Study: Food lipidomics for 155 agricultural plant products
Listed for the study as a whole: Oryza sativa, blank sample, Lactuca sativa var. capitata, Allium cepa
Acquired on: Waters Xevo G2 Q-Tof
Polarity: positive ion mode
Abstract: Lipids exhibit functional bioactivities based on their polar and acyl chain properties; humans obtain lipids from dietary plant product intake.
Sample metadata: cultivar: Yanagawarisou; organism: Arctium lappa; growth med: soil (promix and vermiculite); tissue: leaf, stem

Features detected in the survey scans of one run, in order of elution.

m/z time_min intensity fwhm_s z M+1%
826.637 5.53 4.1e3 10 1 47
893.540 5.56 1.8e5 7 1 72
892.534 5.56 1.7e4 7 - -
639.574 5.56 5.3e3 8 - -
550.416 5.56 2.0e3 7 - -
873.587 5.56 1.7e3 16 1 24
603.531 5.60 2.2e3 6 1 40
496.472 5.62 5.8e3 20 1 37
563.502 5.62 4.8e3 8 - -
640.622 5.62 4.7e3 6 - -
497.472 5.62 2.1e3 14 - -
479.445 5.64 1.9e4 23 1 35
854.684 5.67 7.0e4 6 1 59
652.623 5.67 6.4e3 5 1 44
868.675 5.67 2.4e3 5 - -
682.633 5.69 7.9e4 5 1 48
978.757 5.69 3.0e3 5 1 79
995.773 5.69 2.0e3 7 1 52
869.678 5.73 1.5e3 9 - -
872.718 5.76 1.8e4 5 1 56
826.632 5.76 6.0e3 10 1 51
816.647 5.76 4.5e3 11 1 43
844.674 5.76 2.6e3 11 - -
869.558 5.77 2.1e4 9 1 68
887.568 5.77 5.5e3 12 1 52
782.569 5.77 3.1e3 16 - -
1046.768 5.77 2.5e3 9 1 67
843.681 5.79 1.0e4 6 - -
814.629 5.79 8.3e3 7 1 47
903.571 5.81 2.5e3 7 1 63
1052.778 5.83 1.7e4 6 1 66
595.555 5.87 4.0e4 6 1 44
830.686 5.87 1.2e4 6 1 52
684.650 5.87 1.1e4 7 1 51
653.609 5.87 4.9e3 6 - -
869.696 5.90 2.3e3 14 - -
758.223 5.90 1.9e3 6 - -
666.639 5.92 4.1e4 6 1 45
696.650 5.92 9.5e3 8 - -
856.703 5.95 1.5e5 9 1 59
798.641 5.95 8.7e3 8 1 57
397.381 5.95 5.6e3 12 - -
535.509 5.95 4.1e3 16 1 35
868.681 5.95 3.7e3 13 - -
861.664 5.95 2.7e3 9 - -
621.572 5.98 6.0e3 9 1 43
1046.788 5.98 3.0e3 9 1 88
782.643 6.00 1.2e4 18 1 54
589.519 6.00 1.1e4 11 - -
747.608 6.00 1.1e4 14 1 65
818.688 6.00 6.0e3 11 1 51
611.551 6.00 4.4e3 7 - -
606.547 6.00 3.2e3 7 - -
765.619 6.00 2.5e3 11 - -
828.648 6.04 5.9e4 8 1 56
519.477 6.04 2.9e4 6 1 34
525.507 6.04 2.6e3 7 - -
872.921 6.07 3.7e3 11 - -
871.895 6.07 3.6e3 9 - -
871.574 6.10 1.2e6 11 1 59
668.658 6.10 6.0e3 11 1 54
1054.795 6.10 4.8e3 11 1 68
593.275 6.10 1.7e3 14 - -
844.700 6.13 2.8e3 7 1 47
592.535 6.13 2.3e3 11 - -
873.442 6.13 1.6e3 11 - -
568.428 6.15 4.8e3 11 - -
1023.791 6.15 2.5e3 6 - -
545.493 6.15 1.9e3 13 - -
832.702 6.19 7.2e4 7 1 57
710.666 6.19 3.2e4 7 1 49
507.477 6.19 2.8e4 23 1 40
524.504 6.19 9.0e3 22 - -
397.382 6.19 8.5e3 7 1 32
569.435 6.19 8.1e3 13 1 40
401.291 6.19 3.5e3 11 1 29
784.655 6.19 1.9e3 20 - -
1048.804 6.22 9.5e3 10 1 84
901.754 6.22 3.9e3 10 - -
714.507 6.22 1.7e3 74 - -
858.717 6.29 2.7e4 11 1 57
870.696 6.29 9.1e3 17 - -
842.667 6.29 5.2e3 7 1 44
533.490 6.29 2.8e3 8 1 37
872.705 6.29 2.0e3 19 - -
690.506 6.29 1.6e3 28 - -
758.585 6.29 1.6e3 17 - -
1030.793 6.32 5.2e3 12 1 58
712.682 6.36 4.6e3 8 - -
648.604 6.36 2.0e3 7 1 51
623.587 6.38 3.7e4 7 1 49
681.639 6.38 4.6e3 8 - -
832.241 6.38 2.1e3 4 1 70
1057.815 6.38 1.7e3 7 - -
1024.801 6.41 2.1e4 7 1 63
694.669 6.41 7.9e3 7 1 48
553.439 6.44 3.6e4 18 1 41
552.431 6.44 1.1e4 20 - -
1050.814 6.48 3.9e3 8 1 59
639.584 6.52 3.1e3 6 - -
